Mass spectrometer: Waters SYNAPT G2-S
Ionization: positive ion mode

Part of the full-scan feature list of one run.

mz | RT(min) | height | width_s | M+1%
157.996 | 6.36 | 1.2e2 | 10 | -
174.144 | 6.37 | 2.3e2 | 3 | -
245.133 | 6.38 | 3.1e2 | 5 | -
181.102 | 6.38 | 2.8e2 | 4 | -
179.059 | 6.38 | 1.7e2 | 6 | -
195.997 | 6.38 | 1.3e2 | 6 | -
287.080 | 6.38 | 1.1e2 | 3 | -
149.017 | 6.39 | 3.3e2 | 19 | -
307.865 | 6.39 | 9.2e1 | 5 | -
70.935 | 6.39 | 9.0e1 | 8 | -
270.917 | 6.39 | 8.3e1 | 3 | -
124.080 | 6.39 | 8.1e1 | 4 | -
192.942 | 6.39 | 2.5e2 | 9 | -
286.918 | 6.39 | 1.3e2 | 6 | -
109.962 | 6.39 | 1.1e2 | 25 | -
429.245 | 6.40 | 1.8e2 | 3 | -
233.067 | 6.40 | 1.6e2 | 18 | -
414.275 | 6.40 | 9.0e1 | 4 | -
116.969 | 6.41 | 2.8e2 | 7 | -
89.933 | 6.41 | 2.5e2 | 3 | -
209.921 | 6.42 | 2.0e2 | 4 | -
95.966 | 6.42 | 1.8e2 | 6 | -
136.923 | 6.42 | 1.7e2 | 12 | -
227.084 | 6.43 | 2.4e2 | 3 | -
181.926 | 6.43 | 2.3e2 | 4 | -
144.979 | 6.44 | 2.3e2 | 8 | -
98.963 | 6.45 | 1.5e2 | 16 | -
112.961 | 6.45 | 1.3e2 | 6 | -
313.903 | 6.45 | 1.1e2 | 4 | -
171.093 | 6.47 | 3.7e2 | 17 | -
416.294 | 6.47 | 3.1e2 | 6 | -
94.958 | 6.47 | 2.8e2 | 16 | -
126.981 | 6.47 | 2.0e2 | 8 | -
172.097 | 6.48 | 1.5e2 | 8 | -
257.096 | 6.50 | 3.4e2 | 9 | -
182.957 | 6.50 | 3.0e2 | 30 | -
140.062 | 6.50 | 1.9e2 | 14 | -
231.099 | 6.50 | 1.9e2 | 10 | -
140.988 | 6.50 | 1.3e2 | 10 | -
225.108 | 6.50 | 1.1e2 | 10 | -
201.106 | 6.50 | 8.3e1 | 10 | -
174.180 | 6.54 | 4.1e2 | 9 | -
183.107 | 6.54 | 3.0e2 | 10 | -
156.036 | 6.54 | 2.9e2 | 24 | -
367.267 | 6.54 | 1.5e2 | 16 | -
166.954 | 6.54 | 9.1e1 | 8 | -
130.960 | 6.56 | 4.0e2 | 16 | -
170.092 | 6.56 | 2.0e2 | 19 | -
217.125 | 6.56 | 1.2e2 | 9 | -
130.001 | 6.56 | 1.1e2 | 25 | -
115.958 | 6.57 | 1.4e2 | 10 | -
170.971 | 6.59 | 3.6e2 | 7 | -
231.086 | 6.59 | 1.8e2 | 13 | -
138.965 | 6.59 | 1.4e2 | 20 | -
92.959 | 6.59 | 1.1e2 | 10 | -
117.928 | 6.59 | 1.1e2 | 8 | -
93.967 | 6.59 | 1.0e2 | 18 | -
284.237 | 6.60 | 3.1e2 | 5 | -
140.996 | 6.60 | 2.2e2 | 12 | -
192.935 | 6.60 | 1.7e2 | 9 | -
135.074 | 6.60 | 1.4e2 | 18 | -
327.202 | 6.60 | 9.7e1 | 16 | -
127.973 | 6.62 | 2.6e2 | 5 | -
181.981 | 6.62 | 1.8e2 | 6 | -
184.988 | 6.62 | 1.0e2 | 11 | -
231.095 | 6.64 | 4.8e2 | 11 | -
199.146 | 6.64 | 2.9e2 | 28 | -
144.986 | 6.64 | 1.8e2 | 5 | -
213.119 | 6.64 | 1.6e2 | 10 | -
97.984 | 6.64 | 1.4e2 | 17 | -
429.244 | 6.64 | 1.3e2 | 19 | -
163.106 | 6.64 | 1.1e2 | 9 | -
101.958 | 6.64 | 9.7e1 | 12 | -
299.078 | 6.64 | 9.5e1 | 10 | -
229.101 | 6.66 | 3.0e2 | 24 | -
131.944 | 6.66 | 1.7e2 | 18 | -
157.997 | 6.66 | 1.4e2 | 23 | -
127.948 | 6.66 | 9.0e1 | 10 | -
166.953 | 6.68 | 1.6e2 | 7 | -
312.327 | 6.70 | 3.2e2 | 10 | -
181.928 | 6.70 | 2.8e2 | 16 | -
98.979 | 6.70 | 1.7e2 | 8 | -
511.285 | 6.70 | 1.2e2 | 8 | -
99.961 | 6.74 | 1.5e2 | 25 | -
258.886 | 6.74 | 9.7e1 | 10 | -
453.219 | 6.76 | 4.4e2 | 4 | -
112.949 | 6.76 | 4.2e2 | 9 | -
460.321 | 6.76 | 2.5e2 | 8 | -
217.096 | 6.76 | 2.3e2 | 7 | -
140.063 | 6.76 | 2.1e2 | 20 | -
133.079 | 6.76 | 1.6e2 | 4 | -
137.035 | 6.76 | 1.6e2 | 14 | -
184.879 | 6.76 | 1.6e2 | 23 | -
105.026 | 6.76 | 1.6e2 | 11 | -
168.950 | 6.76 | 1.4e2 | 8 | -
172.971 | 6.77 | 3.2e2 | 8 | -
111.961 | 6.77 | 2.0e2 | 28 | -
218.925 | 6.77 | 1.4e2 | 22 | -
275.144 | 6.79 | 1.9e2 | 17 | -
131.942 | 6.79 | 1.6e2 | 6 | -
